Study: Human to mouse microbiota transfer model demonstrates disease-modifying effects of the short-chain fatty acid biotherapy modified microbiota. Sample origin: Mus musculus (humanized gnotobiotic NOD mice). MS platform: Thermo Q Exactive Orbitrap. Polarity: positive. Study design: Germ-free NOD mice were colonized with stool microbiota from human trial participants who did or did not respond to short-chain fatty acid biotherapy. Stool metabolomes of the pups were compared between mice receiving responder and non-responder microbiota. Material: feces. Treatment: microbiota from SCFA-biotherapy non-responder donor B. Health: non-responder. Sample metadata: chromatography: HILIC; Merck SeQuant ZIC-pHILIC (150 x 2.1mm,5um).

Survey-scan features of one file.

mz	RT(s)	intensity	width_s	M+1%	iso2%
455.3512	261	4.2e6	57	-	-
471.3465	261	2.7e6	36	-	-
473.3633	261	2.5e6	40	-	-
458.3723	261	1.7e6	42	-	-
360.2138	261	1.5e6	19	-	-
555.3113	261	1.4e6	35	-	-
375.3295	261	1.1e6	12	-	-
400.2459	261	1.1e6	10	-	-
335.1632	262	2.9e6	17	-	-
423.3625	262	1.7e6	85	-	-
573.3003	262	1.3e6	54	-	-
313.1767	262	1.9e6	37	-	-
437.3028	263	1.4e6	28	-	-
304.1745	263	1.3e6	17	-	-
421.3458	263	1.2e6	37	-	-
432.2819	263	1.2e6	32	-	-
406.2322	263	1.1e6	21	-	-
339.1933	264	1.7e6	40	-	-
482.3610	266	5.3e6	48	-	-
359.2789	266	1.9e6	58	-	-
427.2657	266	1.8e6	36	-	-
377.2320	266	1.6e6	66	-	-
373.2583	266	1.1e6	25	-	-
342.2397	267	2.0e6	18	-	-
371.2425	267	1.1e6	24	-	-
479.2957	267	1.1e6	14	-	-
416.2474	268	1.6e6	47	-	-
368.2182	268	1.3e6	22	-	-
429.2056	268	1.2e6	24	-	-
321.1480	269	3.4e6	14	-	-
444.2960	269	3.4e6	24	-	-
471.2821	269	2.7e6	21	-	-
324.2175	269	2.2e6	12	-	-
394.2278	269	1.8e6	52	-	-
351.2166	269	1.6e6	60	-	-
614.3864	269	1.5e6	17	-	-
344.2276	269	1.3e6	10	-	-
410.2553	269	1.3e6	20	-	-
333.2065	269	1.2e6	60	-	-
361.2952	270	2.3e6	29	-	-
603.3035	270	2.3e6	48	-	-
191.0854	270	1.4e6	14	-	-
442.2826	271	2.7e6	42	-	-
430.2797	271	1.3e6	40	-	-
457.3686	272	5.4e6	45	-	-
316.2243	272	2.7e6	17	-	-
375.2738	272	1.7e6	48	-	-
466.3208	273	2.0e6	20	-	-
386.2536	273	1.6e6	47	-	-
265.0977	273	1.3e6	16	-	-
346.2350	273	1.2e6	17	-	-
418.2603	274	1.4e6	15	-	-
456.2987	274	1.3e6	42	-	-
318.1818	274	1.1e6	9	-	-
263.1427	275	4.5e6	10	-	-
204.1238	275	1.6e6	12	-	-
606.3182	275	1.4e6	42	-	-
485.3271	275	1.4e6	45	-	-
315.1936	275	1.4e6	49	-	-
943.5273	275	1.3e6	13	-	-
407.2388	275	1.2e6	24	-	-
331.2477	275	1.2e6	61	-	-
300.2024	276	5.1e6	9	-	-
428.2656	276	4.6e6	53	-	-
379.3060	276	1.5e6	21	-	-
622.3161	276	1.4e6	44	-	-
503.3376	276	1.2e6	18	-	-
492.2347	276	1.1e6	6	-	-
445.3007	277	1.3e6	17	-	-
324.1928	277	1.2e6	12	-	-
374.2472	278	3.3e6	9	25	-
306.1341	278	2.8e6	18	-	-
167.1072	278	1.2e6	23	-	-
416.1717	278	1.1e6	12	-	-
239.1496	279	5.1e6	5	-	-
430.3167	279	3.8e6	13	36	-
448.2808	279	2.5e6	15	-	-
377.2902	279	2.3e6	15	-	-
432.1661	279	1.6e6	14	-	-
429.2690	279	1.6e6	46	-	-
362.1241	279	1.4e6	13	-	-
314.2334	279	1.2e6	4	-	-
256.1762	280	4.4e6	5	-	-
428.3009	280	4.1e6	10	30	-
450.1767	280	3.0e6	8	28	-
599.4037	280	1.5e6	5	-	-
395.2991	280	1.4e6	12	-	-
442.3154	280	1.3e6	18	-	-
329.2320	280	1.2e6	21	-	-
336.1447	280	1.1e6	15	-	-
510.3273	280	2.6e6	8	40	-
403.2548	280	1.1e6	7	-	-
425.1928	281	5.1e6	8	-	-
541.2674	281	3.4e6	6	-	-
436.2698	281	3.3e6	7	28	-
450.2973	281	3.1e6	5	-	-
332.2191	281	2.9e6	13	-	-
621.3128	281	2.9e6	33	-	-
543.2756	281	2.5e6	6	-	-
547.3095	281	2.3e6	6	-	-
446.2762	281	2.2e6	9	-	-
373.2442	281	2.1e6	6	-	-
545.2911	281	1.9e6	6	48	-
349.2592	281	1.9e6	5	-	-
338.1727	281	1.6e6	5	-	-
571.3070	281	1.5e6	5	-	-
402.2496	281	1.5e6	12	-	-
292.2129	281	1.5e6	9	-	-
378.2479	281	1.5e6	5	-	-
400.2699	281	1.4e6	5	-	-
672.3831	281	1.3e6	5	-	-
398.2299	281	1.3e6	17	-	-
333.1566	281	1.3e6	7	-	-
539.3450	281	1.3e6	5	-	-
549.2934	282	4.5e6	6	43	-
466.2915	282	3.8e6	6	-	-
434.2566	282	3.7e6	5	-	-
556.2990	282	2.8e6	9	-	-
542.2719	282	2.8e6	6	-	-
412.2410	282	2.5e6	47	-	-
425.2399	282	2.3e6	8	-	-
587.3345	282	2.3e6	5	34	-
325.2008	282	2.0e6	7	-	-
496.3048	282	1.9e6	4	-	-
404.2104	282	1.7e6	6	-	-
334.1787	282	1.6e6	11	-	-
609.3274	282	1.5e6	6	-	-
414.2520	282	1.4e6	5	-	-
385.2219	282	1.1e6	13	-	-
364.2702	283	2.6e6	7	-	-
347.2433	283	2.2e6	8	-	-
484.3033	283	2.2e6	6	-	-
423.2754	283	1.3e6	9	-	-
458.2755	283	1.2e6	5	-	-
488.2394	283	1.1e6	16	-	-
310.2744	287	1.2e6	10	-	-
413.3782	287	1.1e6	11	-	-
518.3515	288	2.6e6	40	-	-
607.3147	288	1.5e6	25	-	-
338.2776	288	1.3e6	8	-	-
441.3732	289	5.0e6	12	-	-
457.3685	289	3.9e6	12	40	-
439.3576	290	5.4e6	11	-	-
377.2674	290	1.7e6	10	-	-
423.3621	290	1.2e6	9	-	-
473.3627	291	2.7e6	11	-	-
455.3520	291	2.7e6	11	27	-
471.3473	291	2.2e6	11	33	-
212.0958	291	2.2e6	12	-	-
534.3431	291	1.7e6	15	-	-
442.3775	291	1.4e6	10	-	-
538.3762	291	1.2e6	7	-	-
357.2797	292	4.1e6	13	-	-
586.3430	292	2.2e6	10	-	-
503.3378	292	1.4e6	17	-	-
477.2722	292	1.4e6	14	-	-
338.2079	292	1.3e6	11	-	-
412.3334	292	1.2e6	9	-	-
487.3425	293	2.2e6	11	-	-
520.3692	293	1.3e6	8	-	-
304.1749	293	1.2e6	10	-	-
367.2103	293	1.2e6	27	-	-
343.1311	293	1.1e6	24	-	-
341.1709	294	3.8e6	13	17	-
424.3068	294	3.6e6	12	33	-
350.1740	294	2.1e6	11	-	-
232.0974	294	2.0e6	13	-	-
417.2027	294	1.8e6	26	-	-
380.2183	294	1.6e6	13	-	-
342.2401	294	1.6e6	10	-	-
547.3073	294	1.5e6	7	-	-
434.1822	294	1.4e6	5	-	-
369.2267	294	1.4e6	36	-	-
348.1942	294	1.3e6	9	-	-
478.2654	294	1.3e6	6	-	-
368.2175	294	1.3e6	7	-	-
297.1279	294	1.1e6	15	-	-
460.2916	295	5.1e6	7	33	-
316.2243	295	4.6e6	7	-	-
374.2443	295	3.2e6	9	31	-
327.2176	295	2.8e6	11	-	-
328.2234	295	2.7e6	8	-	-
436.2695	295	2.7e6	8	-	-
411.2381	295	2.3e6	37	-	-
375.2166	295	2.1e6	39	-	-
388.1873	295	2.0e6	9	-	-
319.1662	295	1.8e6	11	-	-
346.2344	295	1.7e6	8	-	-
318.1821	295	1.7e6	7	-	-
413.1735	295	1.6e6	11	-	-
350.2078	295	1.6e6	41	-	-
293.1502	295	1.5e6	23	-	-
399.2610	295	1.4e6	7	-	-
299.1613	295	1.4e6	15	-	-
524.2618	295	1.3e6	32	-	-
285.1824	295	1.3e6	11	-	-
376.1871	295	1.3e6	17	-	-
332.2192	296	5.6e6	8	18	-
541.2672	296	3.7e6	6	-	-
364.1885	296	2.5e6	13	-	-
393.2277	296	2.1e6	50	-	-
373.1988	296	1.8e6	13	-	-
402.2493	296	1.7e6	11	-	-
322.1773	296	1.5e6	26	-	-
349.2593	296	1.5e6	10	-	-
310.1780	296	1.4e6	5	-	-
404.2125	296	1.3e6	11	-	-
379.1872	296	1.3e6	12	-	-
439.2571	296	1.2e6	5	-	-
520.2795	296	1.2e6	6	-	-
257.1758	296	1.1e6	12	-	-
382.2447	296	1.1e6	4	-	-
542.2718	297	5.5e6	8	46	-
300.2026	297	5.1e6	6	-	-
549.2937	297	4.9e6	7	-	-
336.1929	297	3.6e6	8	-	-
466.2919	297	3.1e6	6	-	-
444.2130	297	3.0e6	8	-	-
364.2702	297	2.5e6	6	-	-
289.1777	297	2.5e6	9	-	-
362.1724	297	2.4e6	10	-	-
333.1579	297	2.3e6	5	-	-
469.3105	297	1.9e6	8	-	-
351.1925	297	1.8e6	10	-	-
545.2918	297	1.7e6	7	-	-
324.1924	297	1.7e6	14	-	-
488.2385	297	1.6e6	5	-	-
345.2281	297	1.6e6	7	-	-
379.2113	297	1.5e6	7	-	-
495.2818	297	1.5e6	9	-	-
307.1665	297	1.4e6	15	-	-
329.1714	297	1.4e6	28	-	-
423.2244	297	1.4e6	15	-	-
361.1766	297	1.3e6	12	-	-
433.2678	297	1.2e6	5	-	-
219.1386	297	1.2e6	9	-	-
441.2259	297	1.2e6	7	-	-
347.1607	297	1.2e6	16	-	-
255.1595	297	1.1e6	46	-	-
420.2124	297	1.1e6	8	-	-
309.2066	298	5.7e6	9	20	-
556.2988	298	4.9e6	7	26	-
467.2507	298	4.2e6	8	32	-
291.1959	298	3.7e6	9	-	-
587.3315	298	2.6e6	6	-	-
366.2032	298	2.4e6	12	-	-
292.2127	298	2.1e6	8	-	-
605.3398	298	2.1e6	7	-	-
389.1711	298	2.0e6	12	-	-
444.2596	298	1.9e6	18	45	-
400.2700	298	1.9e6	5	-	-
342.2036	298	1.7e6	11	-	-
86.0969	298	1.6e6	16	-	-
453.2367	298	1.6e6	16	-	-
239.1645	298	1.6e6	9	-	-
325.1766	298	1.5e6	17	-	-
362.2178	298	1.5e6	7	-	-
275.1610	298	1.5e6	27	-	-
491.2474	298	1.5e6	18	-	-
407.1826	298	1.5e6	11	-	-
403.2553	298	1.4e6	7	-	-
672.3794	298	1.4e6	5	-	-
404.2641	298	1.4e6	11	-	-
432.2140	298	1.4e6	10	-	-
429.2438	298	1.3e6	10	-	-
442.3171	298	1.3e6	10	-	-
237.1491	298	1.2e6	12	-	-
354.2038	298	1.1e6	6	-	-
332.1828	299	4.4e6	7	18	67
344.1830	299	3.1e6	11	26	-
484.3037	299	2.9e6	6	-	-
378.2489	299	2.8e6	6	-	-
347.2432	299	2.8e6	8	-	-
338.1731	299	2.2e6	6	-	-
585.3164	299	2.2e6	8	-	-
397.1985	299	2.2e6	5	-	-
522.2473	299	2.0e6	7	-	-
409.1971	299	1.8e6	6	-	-
251.1648	299	1.8e6	18	-	-
496.3049	299	1.6e6	5	-	-
451.2089	299	1.6e6	6	-	-
488.2670	299	1.6e6	13	-	-
406.1976	299	1.6e6	7	-	-
244.2018	299	1.5e6	15	-	-
409.2212	299	1.4e6	24	-	-
307.1911	299	1.4e6	10	-	-
410.2241	299	1.4e6	14	-	-
430.2690	299	1.4e6	5	-	-
245.1388	299	1.3e6	8	-	-
305.1507	299	1.3e6	20	-	-
376.1394	299	1.2e6	27	-	-
418.2812	299	1.2e6	6	-	-
534.2957	299	1.1e6	5	-	-
300.1809	299	1.1e6	11	-	-
359.2293	300	5.8e6	13	31	21
358.1985	300	4.7e6	18	20	-
425.2387	300	4.4e6	6	33	-
355.1868	300	4.2e6	24	-	-
279.1352	300	4.1e6	38	-	-
395.1815	300	4.1e6	15	-	-
369.1654	300	3.0e6	16	-	-
257.1500	300	2.7e6	18	-	-
326.1733	300	2.6e6	13	-	-
337.1768	300	2.5e6	16	-	-
271.1663	300	2.4e6	9	-	-
340.1875	300	2.3e6	18	-	-
448.2312	300	2.0e6	8	-	-
479.2505	300	1.9e6	7	-	-
227.1284	300	1.9e6	12	-	-
518.2615	300	1.8e6	22	-	-
343.2108	300	1.8e6	8	-	-
343.1875	300	1.7e6	28	-	-
363.1555	300	1.5e6	38	-	-
319.1412	300	1.5e6	11	-	-
410.1637	300	1.5e6	5	-	-
359.1814	300	1.5e6	31	-	-
213.1240	300	1.4e6	32	-	-
442.1984	300	1.4e6	16	-	-
380.2643	300	1.4e6	11	-	-
303.1922	300	1.4e6	13	-	-
317.1722	300	1.3e6	14	-	-
435.1805	300	1.3e6	8	-	-
318.2032	300	3.4e6	16	-	-
452.2397	300	2.7e6	10	-	-
204.1237	300	2.1e6	22	-	-
479.2142	300	2.0e6	20	-	-
442.1662	300	1.3e6	18	-	-
396.2142	300	1.1e6	35	-	-
426.1970	301	3.2e6	14	-	-
256.1761	301	3.2e6	17	-	-
408.2131	301	3.0e6	16	-	-
269.1504	301	2.9e6	14	-	-
345.2127	301	2.1e6	28	-	-
424.2079	301	1.8e6	19	-	-
395.3002	301	1.7e6	26	-	-
389.2020	301	1.4e6	15	-	-
431.2142	301	1.4e6	11	-	-
239.1498	302	4.0e6	21	-	-
423.1777	302	2.1e6	24	-	-
357.3003	302	1.5e6	15	-	-
365.1715	303	1.8e6	43	-	-
432.1659	303	1.6e6	30	-	-
314.1730	303	1.6e6	16	-	-
447.1784	303	1.2e6	8	-	-
222.1131	304	1.6e6	35	-	-
450.1759	305	4.0e6	23	36	-
307.1520	305	4.0e6	19	-	-
288.1931	305	3.4e6	13	-	-
448.2223	305	3.0e6	12	-	-
507.2832	305	2.3e6	23	-	-
337.1405	305	1.5e6	31	-	-
325.1394	305	1.4e6	18	-	-
329.1513	305	1.1e6	25	-	-
249.1269	306	3.4e6	19	-	-
394.1977	306	1.6e6	47	-	-
427.2203	306	1.5e6	10	-	-
420.1661	306	1.2e6	18	-	-
194.1182	306	1.1e6	45	-	-
320.1627	307	1.8e6	20	-	-
296.1616	307	1.8e6	30	-	-
287.1976	307	1.6e6	15	-	-
283.1289	307	1.5e6	30	-	-
378.1739	307	1.4e6	26	-	-
266.1390	307	1.3e6	24	-	-
218.1586	307	1.2e6	22	-	-
441.1887	307	1.1e6	7	-	-
242.1141	308	1.8e6	21	-	-
373.2746	308	1.8e6	21	-	-
309.1577	308	1.5e6	19	-	-
400.1391	308	1.2e6	26	-	-
662.3373	308	1.1e6	9	-	-
269.1749	309	3.1e6	25	-	-
210.1131	309	2.9e6	28	-	-
323.1604	309	2.7e6	31	-	-
308.1477	309	1.9e6	21	-	-
367.1507	309	1.9e6	25	-	-
318.1670	309	1.7e6	19	-	-
209.1179	309	1.6e6	26	-	-
224.1286	309	1.5e6	87	-	-
406.1502	309	1.4e6	24	-	-
273.1237	309	1.2e6	20	-	-
329.1149	309	1.2e6	22	-	-
332.1133	309	1.2e6	76	-	-
239.1392	310	3.9e6	27	-	-
658.1985	310	2.8e6	18	-	-
320.1125	310	2.2e6	23	-	-
437.1934	310	1.7e6	25	-	-
389.1926	310	1.4e6	9	-	-
405.1672	310	1.3e6	28	-	-
360.2135	310	1.3e6	23	-	-
285.1454	310	1.3e6	43	-	-
381.1659	310	1.2e6	89	-	-
309.1818	310	1.1e6	23	-	-
353.1712	310	2.7e6	30	-	-
294.1335	310	2.2e6	16	-	-
243.1342	310	2.2e6	26	-	-
421.2105	310	1.8e6	19	-	-
171.0656	310	1.5e6	11	-	-
315.1560	310	1.4e6	30	-	-
246.1240	310	1.3e6	15	-	-
